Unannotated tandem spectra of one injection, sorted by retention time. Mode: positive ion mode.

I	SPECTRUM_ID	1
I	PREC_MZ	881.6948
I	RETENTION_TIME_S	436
MZ | I
383.314 | 1000
521.343 | 556
479.336 | 549
465.327 | 474
523.353 | 455
879.584 | 436
879.665 | 432
479.368 | 346
384.311 | 312
481.340 | 308

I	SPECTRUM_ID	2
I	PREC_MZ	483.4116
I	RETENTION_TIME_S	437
MZ | I
481.349 | 1000
171.107 | 177
441.326 | 133
480.337 | 103
195.117 | 94
172.102 | 91
371.131 | 91
179.071 | 89
219.045 | 88
230.118 | 88

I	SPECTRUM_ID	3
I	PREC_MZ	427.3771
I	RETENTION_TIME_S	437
MZ | I
110.095 | 1000
189.172 | 605
425.296 | 546
216.091 | 529
187.159 | 521
110.115 | 487
191.130 | 462
161.139 | 454
107.088 | 445
142.964 | 445

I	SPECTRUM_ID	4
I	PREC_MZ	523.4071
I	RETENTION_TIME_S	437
MZ | I
521.343 | 1000
211.096 | 351
209.079 | 324
267.122 | 235
313.273 | 211
265.107 | 103
268.124 | 76
245.138 | 57
266.110 | 55
107.086 | 47

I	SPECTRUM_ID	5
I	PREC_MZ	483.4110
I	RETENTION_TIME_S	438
MZ | I
481.349 | 1000
171.103 | 273
125.098 | 199
97.099 | 163
172.106 | 135
245.133 | 104
107.085 | 89
190.117 | 86
118.079 | 83
467.218 | 81

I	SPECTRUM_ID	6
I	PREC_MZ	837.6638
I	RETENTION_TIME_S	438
MZ | I
521.345 | 1000
523.358 | 899
835.549 | 618
524.371 | 251
395.278 | 248
835.655 | 248
522.341 | 245
209.081 | 235
503.317 | 232
581.803 | 223

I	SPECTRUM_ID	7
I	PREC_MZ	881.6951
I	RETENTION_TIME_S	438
MZ | I
879.565 | 1000
521.348 | 917
523.363 | 812
381.206 | 759
383.197 | 751
524.358 | 691
880.079 | 684
465.318 | 624
211.094 | 609
785.084 | 496

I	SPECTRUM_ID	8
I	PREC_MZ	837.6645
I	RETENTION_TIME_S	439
MZ | I
835.557 | 1000
523.364 | 890
480.341 | 575
515.329 | 562
439.330 | 527
327.236 | 500
337.103 | 486
833.539 | 486
835.676 | 438
333.215 | 431

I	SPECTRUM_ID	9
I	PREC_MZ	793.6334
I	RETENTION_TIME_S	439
MZ | I
791.538 | 1000
789.523 | 664
184.074 | 649
790.508 | 649
790.519 | 626
319.190 | 603
521.334 | 527
298.893 | 473
371.820 | 473
555.876 | 466

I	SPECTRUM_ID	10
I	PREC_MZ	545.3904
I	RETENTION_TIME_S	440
MZ | I
233.079 | 1000
249.107 | 697
543.378 | 636
319.137 | 551
267.121 | 473
289.102 | 442
194.945 | 400
129.123 | 394
507.348 | 382
395.258 | 351

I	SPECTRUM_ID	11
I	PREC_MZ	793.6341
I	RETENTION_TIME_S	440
MZ | I
791.527 | 1000
791.542 | 567
790.500 | 399
373.227 | 395
123.119 | 391
315.222 | 336
305.134 | 324
603.438 | 281
524.297 | 277
365.135 | 269

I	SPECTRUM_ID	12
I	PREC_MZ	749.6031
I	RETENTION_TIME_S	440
MZ | I
747.498 | 1000
747.534 | 883
745.469 | 540
377.237 | 508
733.500 | 423
401.232 | 413
523.362 | 376
685.458 | 365
746.502 | 349
261.139 | 333

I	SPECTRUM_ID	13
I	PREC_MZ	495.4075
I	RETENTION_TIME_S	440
MZ | I
381.272 | 1000
493.359 | 677
239.130 | 406
313.272 | 358
217.139 | 354
384.898 | 271
129.988 | 266
174.092 | 253
269.314 | 236
400.319 | 231

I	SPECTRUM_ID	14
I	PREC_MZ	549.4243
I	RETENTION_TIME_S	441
MZ | I
547.361 | 1000
339.296 | 456
209.075 | 382
255.208 | 377
323.143 | 294
283.160 | 250
265.201 | 246
267.124 | 246
526.401 | 246
263.164 | 232

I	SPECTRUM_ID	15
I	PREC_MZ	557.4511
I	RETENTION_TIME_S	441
MZ | I
555.395 | 1000
131.088 | 369
313.269 | 360
321.183 | 356
554.388 | 335
319.240 | 246
200.147 | 241
555.460 | 237
107.085 | 229
274.145 | 225

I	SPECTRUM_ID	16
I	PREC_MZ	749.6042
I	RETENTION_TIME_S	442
MZ | I
747.520 | 1000
747.479 | 645
746.474 | 401
233.072 | 396
728.470 | 350
746.531 | 327

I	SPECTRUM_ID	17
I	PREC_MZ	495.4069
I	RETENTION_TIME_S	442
MZ | I
493.336 | 1000
239.121 | 848
217.135 | 758
275.107 | 697
183.103 | 687
381.273 | 667
226.180 | 646
189.859 | 606
243.185 | 565
268.157 | 565

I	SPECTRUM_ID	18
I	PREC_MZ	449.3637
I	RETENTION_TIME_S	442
MZ | I
447.346 | 1000
446.320 | 362
422.440 | 260
293.231 | 248
165.089 | 236
242.832 | 236
375.253 | 224
64.943 | 220
339.729 | 220
408.400 | 215

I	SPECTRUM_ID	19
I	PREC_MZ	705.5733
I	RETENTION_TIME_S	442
MZ | I
703.449 | 1000
703.491 | 656
487.335 | 465
701.497 | 426
377.232 | 418
612.182 | 320
323.143 | 309
702.423 | 309
365.137 | 281
487.203 | 281

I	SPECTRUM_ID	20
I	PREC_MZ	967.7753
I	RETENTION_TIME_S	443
MZ | I
965.649 | 1000
485.253 | 628
449.320 | 550
209.118 | 355
538.388 | 343
963.589 | 322
165.135 | 298
346.229 | 298
963.674 | 294
368.431 | 285

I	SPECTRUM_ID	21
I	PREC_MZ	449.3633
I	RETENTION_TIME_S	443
MZ | I
447.336 | 1000
447.297 | 603
131.091 | 521
297.276 | 521
187.116 | 496
446.325 | 471
387.356 | 446
295.243 | 438
133.101 | 430
191.102 | 430

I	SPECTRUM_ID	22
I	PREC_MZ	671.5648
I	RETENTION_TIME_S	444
MZ | I
669.460 | 1000
668.458 | 585
669.955 | 530
401.234 | 469
419.246 | 378
427.365 | 378
280.124 | 353
668.498 | 353
96.088 | 348
319.223 | 348

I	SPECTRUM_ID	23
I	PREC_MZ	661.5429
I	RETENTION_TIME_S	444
MZ | I
659.452 | 1000
658.443 | 407
659.756 | 398

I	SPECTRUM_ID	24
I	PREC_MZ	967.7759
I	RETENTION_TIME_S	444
MZ | I
965.646 | 1000
449.317 | 824
621.408 | 616
964.609 | 528
451.330 | 483
683.423 | 406
965.832 | 379
363.220 | 357
711.318 | 357
957.585 | 357

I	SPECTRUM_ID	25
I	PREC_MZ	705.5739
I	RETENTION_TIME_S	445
MZ | I
703.485 | 1000
701.782 | 655
547.352 | 626
702.485 | 619
163.079 | 590
307.135 | 461
701.839 | 453
239.164 | 446
685.421 | 446
701.505 | 439

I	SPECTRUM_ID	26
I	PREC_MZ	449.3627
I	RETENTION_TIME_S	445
MZ | I
249.154 | 1000
447.339 | 1000
133.104 | 965
375.060 | 965
198.124 | 949
167.085 | 879
109.111 | 793
355.275 | 793
193.073 | 759
437.968 | 741

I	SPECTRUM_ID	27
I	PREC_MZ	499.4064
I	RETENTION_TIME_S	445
MZ | I
441.352 | 1000
496.345 | 701
497.343 | 532
495.853 | 380
199.149 | 315
425.437 | 304
171.000 | 293
227.147 | 293
231.078 | 288
226.979 | 282

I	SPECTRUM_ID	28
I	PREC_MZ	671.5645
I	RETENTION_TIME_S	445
MZ | I
669.507 | 1000
669.946 | 839
669.458 | 736
401.227 | 698
431.307 | 660
107.084 | 632
605.387 | 594
243.216 | 576
383.312 | 576
427.352 | 566

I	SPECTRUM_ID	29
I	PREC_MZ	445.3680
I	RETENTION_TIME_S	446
MZ | I
442.359 | 1000
269.294 | 985
111.085 | 923
236.154 | 800
161.130 | 754
145.095 | 738
397.380 | 723
105.074 | 708
410.964 | 708
143.092 | 692

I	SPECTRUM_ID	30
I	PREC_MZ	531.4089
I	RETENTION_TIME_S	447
MZ | I
529.277 | 1000
529.404 | 640
461.304 | 208
462.298 | 196
195.101 | 146
337.276 | 140
251.125 | 134
277.147 | 112
107.085 | 100
446.196 | 98

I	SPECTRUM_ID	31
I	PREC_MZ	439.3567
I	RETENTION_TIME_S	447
MZ | I
225.194 | 1000
395.357 | 911
397.301 | 822
353.340 | 709
121.097 | 683
422.329 | 683
123.119 | 671
437.312 | 646
224.196 | 620
257.151 | 620

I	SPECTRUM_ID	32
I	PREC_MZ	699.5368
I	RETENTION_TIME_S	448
MZ | I
697.470 | 1000
401.228 | 686
696.472 | 462
399.213 | 382
109.101 | 328
696.945 | 310
241.102 | 292
483.392 | 256
389.193 | 242
547.371 | 242

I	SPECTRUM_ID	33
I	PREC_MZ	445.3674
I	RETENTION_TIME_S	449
MZ | I
128.954 | 1000
298.282 | 966
305.117 | 950
223.149 | 916
157.985 | 899
193.087 | 882
216.171 | 882
291.120 | 882
178.027 | 848
236.163 | 831

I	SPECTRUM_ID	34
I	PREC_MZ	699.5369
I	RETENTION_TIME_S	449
MZ | I
697.478 | 1000
401.231 | 582
696.458 | 482
229.150 | 406
402.255 | 359
337.112 | 315
171.104 | 311
637.450 | 275
349.177 | 251
445.257 | 251

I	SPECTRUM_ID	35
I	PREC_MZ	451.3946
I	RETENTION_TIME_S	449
MZ | I
187.150 | 1000
201.161 | 776
119.086 | 569
145.102 | 463
189.165 | 456
147.119 | 416
449.324 | 409
171.118 | 363
121.102 | 338
203.179 | 324

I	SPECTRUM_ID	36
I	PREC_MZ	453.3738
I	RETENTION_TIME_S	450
MZ | I
95.086 | 1000
451.340 | 675
105.069 | 619
411.339 | 571
201.162 | 556
185.136 | 492
183.130 | 484
144.090 | 460
159.116 | 460
278.025 | 460

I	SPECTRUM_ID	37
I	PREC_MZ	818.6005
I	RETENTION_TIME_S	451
MZ | I
816.537 | 1000
815.555 | 849
654.617 | 606
365.134 | 404
463.343 | 349
655.619 | 340
475.307 | 335
817.023 | 321
424.990 | 312
453.334 | 312

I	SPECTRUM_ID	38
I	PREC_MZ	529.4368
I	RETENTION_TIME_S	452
MZ | I
527.391 | 1000
465.350 | 327
382.693 | 270
189.164 | 265
227.078 | 265
313.271 | 265
274.100 | 260
145.101 | 255
162.060 | 255
429.120 | 255

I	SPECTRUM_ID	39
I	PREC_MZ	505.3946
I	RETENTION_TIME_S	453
MZ | I
503.377 | 1000
223.131 | 906
193.079 | 730
173.147 | 706
503.332 | 706
332.116 | 694
149.045 | 683
249.114 | 624
210.112 | 612
211.761 | 600

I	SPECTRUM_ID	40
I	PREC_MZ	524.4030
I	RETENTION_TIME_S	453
MZ | I
521.375 | 1000
142.938 | 923
483.346 | 815
522.374 | 738
459.317 | 692
483.401 | 507
522.816 | 477
181.134 | 469
355.297 | 469
494.305 | 469

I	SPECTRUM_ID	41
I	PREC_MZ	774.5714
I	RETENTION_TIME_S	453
MZ | I
397.327 | 1000
771.505 | 330
773.030 | 282
772.521 | 259
398.331 | 221
771.549 | 213
770.521 | 159
772.681 | 150
447.317 | 144
353.298 | 123

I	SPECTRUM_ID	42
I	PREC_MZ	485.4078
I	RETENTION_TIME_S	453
MZ | I
483.365 | 1000
167.108 | 568
169.112 | 315
483.428 | 230
176.148 | 218
366.312 | 214
111.083 | 210
421.337 | 206
465.335 | 198
481.898 | 195

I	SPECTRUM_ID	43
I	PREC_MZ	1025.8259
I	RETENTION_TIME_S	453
MZ | I
1023.673 | 1000
397.324 | 977
506.354 | 803
553.334 | 795
495.352 | 636
479.265 | 591
1023.600 | 591
605.414 | 583
563.379 | 568
505.351 | 561

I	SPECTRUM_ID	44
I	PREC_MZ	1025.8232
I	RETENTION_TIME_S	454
MZ | I
1023.669 | 1000
201.107 | 762
493.344 | 722
507.356 | 623
533.376 | 623
561.389 | 623
519.355 | 607
589.441 | 566
505.351 | 533
389.258 | 525

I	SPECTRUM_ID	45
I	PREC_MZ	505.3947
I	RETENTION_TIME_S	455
MZ | I
249.109 | 1000
457.325 | 929
461.345 | 848
313.271 | 737
503.364 | 717
269.784 | 636
211.090 | 566
169.016 | 535
188.058 | 535
229.024 | 535

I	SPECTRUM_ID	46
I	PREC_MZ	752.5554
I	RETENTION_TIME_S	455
MZ | I
749.409 | 1000
750.414 | 435
749.516 | 332
750.495 | 324
749.482 | 290
748.525 | 285
353.301 | 252
423.324 | 142
750.160 | 128
751.011 | 113

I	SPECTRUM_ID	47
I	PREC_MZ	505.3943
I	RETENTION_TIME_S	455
MZ | I
503.371 | 1000
503.336 | 815
227.213 | 741
252.874 | 729
463.361 | 729
433.331 | 716
136.070 | 691
263.069 | 679
381.464 | 667
105.086 | 655

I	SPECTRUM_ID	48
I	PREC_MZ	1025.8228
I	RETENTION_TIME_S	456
MZ | I
1023.651 | 1000
505.348 | 873
226.955 | 732
955.591 | 620
303.099 | 582
415.290 | 575
547.390 | 552
561.369 | 537
1023.405 | 523
533.378 | 508

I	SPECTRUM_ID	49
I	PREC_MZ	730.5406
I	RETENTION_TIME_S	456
MZ | I
728.495 | 1000
728.998 | 794
661.357 | 175
727.496 | 162
727.984 | 152
727.532 | 130
647.469 | 102
728.798 | 102
726.465 | 101
561.370 | 92

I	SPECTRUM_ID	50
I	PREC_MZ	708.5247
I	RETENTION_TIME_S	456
MZ | I
705.382 | 1000
706.386 | 630
705.492 | 102
706.485 | 89
704.491 | 55
705.979 | 54
585.433 | 38
704.437 | 38
705.810 | 33
353.299 | 31

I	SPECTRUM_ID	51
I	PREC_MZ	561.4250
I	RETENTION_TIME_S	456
MZ | I
249.110 | 1000
559.374 | 838
524.854 | 652
524.360 | 494
525.368 | 390
423.328 | 320
307.149 | 297
527.402 | 282
559.386 | 270
445.292 | 259

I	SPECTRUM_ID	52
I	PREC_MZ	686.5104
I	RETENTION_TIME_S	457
MZ | I
684.452 | 1000
683.480 | 794
684.962 | 572
683.449 | 461
603.441 | 439
597.430 | 332
415.284 | 306
560.432 | 280
403.230 | 277
410.331 | 273

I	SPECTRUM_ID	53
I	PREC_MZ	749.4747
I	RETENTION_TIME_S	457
MZ | I
747.516 | 1000
629.458 | 955
630.459 | 496
237.077 | 276
331.160 | 238
423.327 | 230
239.087 | 225
441.253 | 209
632.445 | 201
333.204 | 176

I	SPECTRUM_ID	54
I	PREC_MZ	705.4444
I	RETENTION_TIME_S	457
MZ | I
703.495 | 1000
585.433 | 245
586.430 | 152
701.469 | 88
142.940 | 62
406.297 | 61
195.063 | 59
265.105 | 55
283.119 | 54
689.492 | 54

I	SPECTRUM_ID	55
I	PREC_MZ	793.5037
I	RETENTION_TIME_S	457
MZ | I
673.487 | 1000
791.553 | 592
423.316 | 453
790.544 | 402
789.523 | 397
184.075 | 377
424.312 | 363
791.514 | 337
674.489 | 275
173.029 | 218

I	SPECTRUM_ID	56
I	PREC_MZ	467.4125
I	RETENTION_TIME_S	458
MZ | I
465.371 | 1000
464.344 | 748
465.338 | 565
117.067 | 539
163.079 | 539
105.065 | 487
222.152 | 469
163.145 | 461
180.978 | 461
413.273 | 452

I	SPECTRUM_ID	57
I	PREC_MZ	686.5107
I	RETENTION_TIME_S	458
MZ | I
684.453 | 1000
684.952 | 822
683.465 | 570
664.093 | 381
603.439 | 363
415.274 | 333
533.378 | 326
683.923 | 307
650.418 | 293
649.438 | 278

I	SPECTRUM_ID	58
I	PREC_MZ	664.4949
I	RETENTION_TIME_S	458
MZ | I
661.468 | 1000
661.351 | 994
662.464 | 847
662.360 | 368
662.919 | 256
325.196 | 241
351.217 | 238
660.470 | 229
574.468 | 226
267.162 | 215

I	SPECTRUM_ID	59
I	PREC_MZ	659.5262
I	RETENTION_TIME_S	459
MZ | I
657.448 | 1000
313.277 | 699
333.161 | 699
375.196 | 670
656.924 | 621
107.087 | 593
377.207 | 593
299.164 | 583
337.110 | 573
347.181 | 563

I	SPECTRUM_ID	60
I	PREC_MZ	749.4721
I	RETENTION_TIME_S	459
MZ | I
629.460 | 1000
746.503 | 727
664.946 | 419
747.510 | 400
630.465 | 389
365.131 | 308
664.436 | 296
209.135 | 285
629.568 | 265
166.954 | 262

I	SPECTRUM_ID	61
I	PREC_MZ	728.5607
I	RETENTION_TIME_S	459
MZ | I
664.939 | 1000
664.435 | 785
726.462 | 436
725.685 | 384
659.472 | 353
726.590 | 325
665.445 | 322
725.507 | 308
726.151 | 305
725.459 | 294

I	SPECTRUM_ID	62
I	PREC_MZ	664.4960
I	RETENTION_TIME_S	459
MZ | I
661.463 | 1000
662.460 | 775
661.353 | 500
211.100 | 450
662.357 | 357
313.274 | 329
604.438 | 329
662.954 | 326
662.654 | 283
660.465 | 275

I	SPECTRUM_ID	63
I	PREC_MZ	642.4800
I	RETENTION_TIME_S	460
MZ | I
317.172 | 1000
639.387 | 623
640.411 | 531
639.440 | 469
586.404 | 347
505.285 | 297
486.839 | 285
640.490 | 285
199.124 | 264
441.738 | 264

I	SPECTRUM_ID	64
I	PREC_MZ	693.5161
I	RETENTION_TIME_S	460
MZ | I
691.474 | 1000
505.350 | 794
211.094 | 598
664.430 | 527
506.355 | 497
690.474 | 438
437.215 | 396
365.137 | 319
435.236 | 301
690.401 | 276

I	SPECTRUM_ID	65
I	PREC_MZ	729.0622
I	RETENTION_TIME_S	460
MZ | I
727.484 | 1000
664.438 | 551
642.420 | 357
664.937 | 357
643.422 | 311
642.911 | 302
415.285 | 268
725.518 | 252
726.532 | 237
725.479 | 225

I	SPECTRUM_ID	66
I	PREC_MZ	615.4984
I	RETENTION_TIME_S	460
MZ | I
315.159 | 1000
613.428 | 899
361.204 | 734
427.356 | 725
315.207 | 633
531.370 | 633
131.010 | 624
59.015 | 606
607.880 | 587
289.179 | 569

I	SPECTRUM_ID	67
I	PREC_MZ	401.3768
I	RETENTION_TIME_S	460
MZ | I
383.331 | 1000
157.100 | 841
175.111 | 599
117.070 | 534
107.083 | 511
171.118 | 442
119.086 | 366
147.115 | 363
187.110 | 361
109.100 | 350

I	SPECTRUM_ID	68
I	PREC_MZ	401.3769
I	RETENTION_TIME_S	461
MZ | I
175.111 | 1000
383.327 | 801
105.070 | 610
159.118 | 547
157.101 | 543
147.117 | 539
145.100 | 524
131.083 | 520
107.084 | 468
365.320 | 421

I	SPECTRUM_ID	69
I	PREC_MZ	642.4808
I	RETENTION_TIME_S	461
MZ | I
317.169 | 1000
639.444 | 439
640.450 | 434
318.173 | 411
133.086 | 265
349.268 | 248
533.374 | 234
233.123 | 225
347.221 | 225
477.311 | 222

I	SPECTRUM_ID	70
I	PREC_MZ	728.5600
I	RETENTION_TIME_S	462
MZ | I
726.490 | 1000
329.248 | 575
725.485 | 377
333.177 | 332
653.441 | 312
726.558 | 312
423.327 | 284
642.420 | 284
663.427 | 279
401.226 | 275

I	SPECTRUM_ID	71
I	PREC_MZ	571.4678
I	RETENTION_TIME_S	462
MZ | I
569.408 | 1000
569.379 | 778
317.168 | 771
185.135 | 429
133.104 | 423
137.100 | 389
318.186 | 369
215.139 | 356
343.198 | 356
404.392 | 356

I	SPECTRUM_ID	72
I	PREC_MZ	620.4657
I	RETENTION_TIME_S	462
MZ | I
617.449 | 1000
617.442 | 423
618.448 | 348
549.371 | 322
465.342 | 208
603.436 | 185
617.901 | 180
347.215 | 169
297.150 | 167
525.856 | 157

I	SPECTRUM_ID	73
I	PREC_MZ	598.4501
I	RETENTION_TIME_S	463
MZ | I
596.415 | 1000
595.408 | 846
343.192 | 583
251.258 | 357
431.314 | 341
596.695 | 341
161.130 | 319
561.724 | 319
595.631 | 313
267.169 | 308

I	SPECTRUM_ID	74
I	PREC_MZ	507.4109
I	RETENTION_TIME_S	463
MZ | I
505.389 | 1000
505.350 | 727
195.099 | 572
251.124 | 437
505.436 | 355
327.288 | 338
313.272 | 333
133.000 | 251
312.027 | 251
137.098 | 242

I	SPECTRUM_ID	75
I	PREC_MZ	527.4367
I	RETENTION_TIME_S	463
MZ | I
525.368 | 1000
524.355 | 640
463.349 | 484
125.028 | 445
171.101 | 445
415.289 | 445
487.372 | 445
524.548 | 445
223.084 | 438
263.185 | 438

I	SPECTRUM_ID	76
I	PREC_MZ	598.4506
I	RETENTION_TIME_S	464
MZ | I
595.408 | 1000
596.422 | 797
342.213 | 644
533.387 | 644
341.206 | 511
531.359 | 462
446.167 | 441
283.162 | 427
583.158 | 419
563.420 | 413

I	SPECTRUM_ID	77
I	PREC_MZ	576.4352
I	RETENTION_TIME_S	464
MZ | I
573.373 | 1000
507.364 | 604
573.410 | 489
574.412 | 362
574.426 | 352
321.160 | 184
333.161 | 178
376.302 | 172
574.390 | 157
574.884 | 150

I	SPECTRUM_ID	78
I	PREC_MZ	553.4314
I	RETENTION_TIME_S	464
MZ | I
551.391 | 1000
550.379 | 94
211.094 | 75
212.096 | 39
267.119 | 38
551.716 | 36
341.314 | 35
545.861 | 33
415.286 | 31
550.627 | 31

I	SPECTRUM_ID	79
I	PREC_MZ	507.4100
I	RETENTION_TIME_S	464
MZ | I
195.095 | 1000
505.352 | 788
251.127 | 493
314.272 | 438
137.128 | 390
504.327 | 390
207.093 | 377
119.090 | 356
275.293 | 356
282.279 | 349

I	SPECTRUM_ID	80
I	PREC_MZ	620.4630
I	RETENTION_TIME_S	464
MZ | I
617.421 | 1000
618.433 | 981
361.195 | 400
617.911 | 397
535.389 | 274
553.384 | 239
549.373 | 219
570.264 | 219
333.165 | 216
612.105 | 216

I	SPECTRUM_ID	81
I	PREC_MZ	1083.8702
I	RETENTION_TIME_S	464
MZ | I
551.385 | 1000
1081.728 | 846
1079.721 | 667
1080.711 | 650
1080.775 | 607
335.153 | 598
573.362 | 547
533.368 | 522
269.120 | 513
663.488 | 504

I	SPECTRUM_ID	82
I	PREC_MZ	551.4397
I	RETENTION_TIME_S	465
MZ | I
549.372 | 1000
319.262 | 135
267.119 | 117
508.397 | 111
342.306 | 108
241.075 | 94
341.312 | 92
467.304 | 92
327.087 | 89
110.069 | 85

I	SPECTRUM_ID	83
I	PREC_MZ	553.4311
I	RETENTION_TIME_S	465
MZ | I
551.391 | 1000
550.380 | 94
211.091 | 70
415.276 | 60

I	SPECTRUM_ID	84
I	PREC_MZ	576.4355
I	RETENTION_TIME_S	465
MZ | I
573.397 | 1000
574.411 | 724
507.372 | 396
573.711 | 283
321.164 | 265
574.875 | 254
290.112 | 244
239.121 | 240
333.164 | 233
199.133 | 223

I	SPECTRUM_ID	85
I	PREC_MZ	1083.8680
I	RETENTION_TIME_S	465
MZ | I
1079.692 | 1000
551.386 | 911
589.418 | 842
553.387 | 812
335.184 | 763
1080.802 | 654
1080.676 | 644
460.294 | 634
587.379 | 634
510.322 | 624

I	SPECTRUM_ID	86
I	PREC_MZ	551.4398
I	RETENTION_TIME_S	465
MZ | I
549.378 | 1000
389.254 | 418
548.385 | 347
443.292 | 324
169.048 | 302
503.341 | 302
229.142 | 289
545.424 | 276
144.069 | 267
313.050 | 267

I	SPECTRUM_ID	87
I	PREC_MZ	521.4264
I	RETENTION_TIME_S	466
MZ | I
519.361 | 1000
209.116 | 930
265.140 | 563
313.268 | 512
257.254 | 456
266.147 | 430
210.121 | 373
263.091 | 367
519.296 | 354
379.328 | 342

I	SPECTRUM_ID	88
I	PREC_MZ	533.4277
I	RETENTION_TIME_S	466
MZ | I
251.123 | 1000
195.101 | 804
339.292 | 804
530.406 | 762
531.372 | 691
95.084 | 680
475.360 | 639
531.874 | 608
249.154 | 598
429.330 | 598

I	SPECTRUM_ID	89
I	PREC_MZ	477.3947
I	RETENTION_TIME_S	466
MZ | I
475.373 | 1000
153.051 | 531
365.186 | 310
265.131 | 274
129.049 | 266
171.070 | 261
172.927 | 252
305.802 | 243
335.219 | 243
163.074 | 234

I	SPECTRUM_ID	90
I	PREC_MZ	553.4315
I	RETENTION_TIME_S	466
MZ | I
551.390 | 1000

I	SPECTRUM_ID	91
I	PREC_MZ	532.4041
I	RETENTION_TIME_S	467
MZ | I
339.293 | 1000
251.125 | 794
529.406 | 737
529.384 | 588
529.345 | 491
529.375 | 480
530.392 | 474
329.234 | 412
127.116 | 394
457.325 | 360

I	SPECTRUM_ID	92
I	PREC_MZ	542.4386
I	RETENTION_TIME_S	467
MZ | I
173.152 | 1000
115.110 | 705
539.386 | 623
214.154 | 563
427.299 | 536
540.391 | 525
475.362 | 514
259.144 | 448
371.231 | 426
387.268 | 394

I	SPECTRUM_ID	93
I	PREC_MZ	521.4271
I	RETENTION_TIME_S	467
MZ | I
519.369 | 1000
519.457 | 238
455.238 | 229
243.161 | 211
518.411 | 197
247.149 | 173
421.252 | 152
436.355 | 150
306.237 | 141
184.889 | 138

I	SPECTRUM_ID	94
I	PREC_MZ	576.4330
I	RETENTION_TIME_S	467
MZ | I
574.409 | 1000
573.411 | 751
321.169 | 474
319.191 | 462
249.112 | 454
257.156 | 325
317.171 | 305
490.682 | 273
441.333 | 269
198.143 | 261

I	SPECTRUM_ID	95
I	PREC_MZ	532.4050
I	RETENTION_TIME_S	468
MZ | I
529.407 | 1000
251.129 | 661
530.408 | 637
525.299 | 625
249.117 | 607
195.101 | 566
277.134 | 530
467.343 | 440
485.372 | 417
357.303 | 393

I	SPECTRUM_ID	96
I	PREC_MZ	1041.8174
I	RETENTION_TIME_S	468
MZ | I
1039.691 | 1000
589.413 | 977
533.367 | 852
617.471 | 664
1039.602 | 649
517.386 | 617
1038.675 | 617
544.413 | 547
977.552 | 539
377.383 | 532

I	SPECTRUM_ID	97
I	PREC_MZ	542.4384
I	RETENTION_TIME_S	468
MZ | I
510.346 | 1000
510.847 | 332
540.398 | 308
173.154 | 278
540.873 | 229
539.387 | 227
511.348 | 197
313.202 | 193
540.352 | 191
429.276 | 167

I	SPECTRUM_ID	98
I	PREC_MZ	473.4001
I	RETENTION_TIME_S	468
MZ | I
417.296 | 1000
307.223 | 750
413.315 | 750
324.199 | 735
457.406 | 721
270.131 | 676
154.088 | 662
471.264 | 662
111.069 | 647
177.168 | 647

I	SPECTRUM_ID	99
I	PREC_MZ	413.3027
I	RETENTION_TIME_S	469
MZ | I
301.141 | 1000
189.016 | 364
171.007 | 356
190.019 | 198
189.055 | 196
411.349 | 188
183.120 | 182
301.183 | 177
302.142 | 169
97.104 | 145

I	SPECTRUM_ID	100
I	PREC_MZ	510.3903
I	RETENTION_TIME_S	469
MZ | I
467.351 | 1000
468.356 | 639
507.394 | 349
469.359 | 269
441.336 | 215
508.377 | 205
507.352 | 169
484.430 | 147
165.084 | 124
335.171 | 122

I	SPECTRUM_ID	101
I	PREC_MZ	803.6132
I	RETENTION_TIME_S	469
MZ | I
413.267 | 1000
414.270 | 239
301.141 | 123
415.272 | 54
189.015 | 36
302.145 | 34

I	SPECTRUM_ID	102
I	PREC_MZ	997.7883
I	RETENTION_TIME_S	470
MZ | I
467.343 | 1000
995.704 | 795
233.117 | 646
531.357 | 584
533.376 | 577
315.184 | 565
468.355 | 435
534.394 | 422
931.556 | 422
489.358 | 416

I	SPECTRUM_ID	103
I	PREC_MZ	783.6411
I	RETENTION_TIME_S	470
MZ | I
393.297 | 1000
413.266 | 583
394.300 | 191
414.265 | 167
301.144 | 102
395.301 | 82
781.512 | 80
405.249 | 65
781.564 | 62
226.958 | 58

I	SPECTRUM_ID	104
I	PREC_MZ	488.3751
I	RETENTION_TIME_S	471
MZ | I
233.116 | 1000
234.119 | 90
235.128 | 65
486.335 | 34

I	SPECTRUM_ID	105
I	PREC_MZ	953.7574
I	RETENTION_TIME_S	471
MZ | I
489.359 | 1000
233.113 | 609
949.647 | 322
490.346 | 316
491.362 | 287
951.632 | 271
477.352 | 257
565.416 | 249
701.414 | 236
950.633 | 236

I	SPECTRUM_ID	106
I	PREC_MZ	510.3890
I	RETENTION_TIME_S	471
MZ | I
507.365 | 1000
508.396 | 779
467.352 | 764
429.287 | 686
443.320 | 672
508.365 | 614
245.751 | 429
468.353 | 400
507.318 | 379
225.123 | 371

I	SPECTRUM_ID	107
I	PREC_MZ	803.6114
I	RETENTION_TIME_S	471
MZ | I
413.267 | 1000
800.558 | 440
801.573 | 373
363.179 | 310
429.284 | 306
411.338 | 292
337.167 | 271
233.108 | 257
800.517 | 257
535.356 | 243

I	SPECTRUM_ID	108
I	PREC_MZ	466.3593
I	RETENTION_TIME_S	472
MZ | I
463.349 | 1000
464.353 | 463
348.766 | 359
277.230 | 297
202.053 | 276
105.066 | 271
435.226 | 266
177.128 | 250
139.110 | 245
226.941 | 245

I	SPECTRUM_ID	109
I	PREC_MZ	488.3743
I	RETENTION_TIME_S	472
MZ | I
233.116 | 1000
234.119 | 131
235.124 | 90
485.381 | 62
429.337 | 36
486.360 | 35
231.103 | 33

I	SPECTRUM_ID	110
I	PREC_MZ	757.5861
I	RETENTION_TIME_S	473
MZ | I
755.504 | 1000
754.519 | 747
365.134 | 682
365.183 | 482
515.366 | 453
725.486 | 447
504.293 | 429
753.824 | 429
595.424 | 400
179.233 | 394

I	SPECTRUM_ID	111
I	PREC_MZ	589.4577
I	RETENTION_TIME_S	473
MZ | I
333.167 | 1000
587.424 | 342
586.423 | 239
285.136 | 157
331.220 | 135
265.106 | 134
334.170 | 129
315.158 | 119
555.516 | 107
335.171 | 104

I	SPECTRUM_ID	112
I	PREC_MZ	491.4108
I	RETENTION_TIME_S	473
MZ | I
233.115 | 1000
489.356 | 287
488.835 | 263
488.326 | 201
234.118 | 152
235.121 | 105
236.125 | 95
381.027 | 84
181.016 | 83
311.297 | 81

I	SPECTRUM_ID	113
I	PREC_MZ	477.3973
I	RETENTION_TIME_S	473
MZ | I
475.363 | 1000
475.402 | 1000
133.101 | 870
474.369 | 870
444.300 | 754
475.331 | 754
207.110 | 710
386.070 | 696
335.222 | 681
234.154 | 666

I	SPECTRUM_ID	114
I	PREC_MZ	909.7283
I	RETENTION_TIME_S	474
MZ | I
907.583 | 1000
629.395 | 727
313.243 | 702
907.640 | 694
589.405 | 669
447.331 | 661
905.619 | 661
233.112 | 636
591.373 | 578
597.356 | 562

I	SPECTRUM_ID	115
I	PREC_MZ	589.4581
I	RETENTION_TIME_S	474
MZ | I
333.169 | 1000
587.389 | 816
331.149 | 468
307.154 | 349
334.171 | 309
521.385 | 284
586.424 | 273
546.423 | 248
181.986 | 245
585.902 | 245

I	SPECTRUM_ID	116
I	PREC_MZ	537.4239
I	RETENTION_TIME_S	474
MZ | I
535.398 | 1000
225.107 | 429
211.126 | 255
424.859 | 211
229.133 | 194
499.331 | 194
49.979 | 184
356.889 | 184
279.159 | 180
313.275 | 177

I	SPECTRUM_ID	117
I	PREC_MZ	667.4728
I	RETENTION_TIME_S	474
MZ | I
599.427 | 1000
665.475 | 542
600.435 | 509
621.411 | 442
664.473 | 356
601.437 | 210
663.481 | 189
622.411 | 171
465.336 | 157
325.187 | 130

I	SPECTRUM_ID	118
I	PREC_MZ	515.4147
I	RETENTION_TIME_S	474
MZ | I
261.145 | 1000
233.115 | 395
262.149 | 246
513.408 | 244
449.335 | 136
123.883 | 127
359.109 | 121
179.063 | 119
157.089 | 112
170.112 | 110

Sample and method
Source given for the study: LapTop
Acquired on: maXis
Study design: 47 runs from 96-well plate positions, measured on a maXis instrument.
Study: LapTop v2
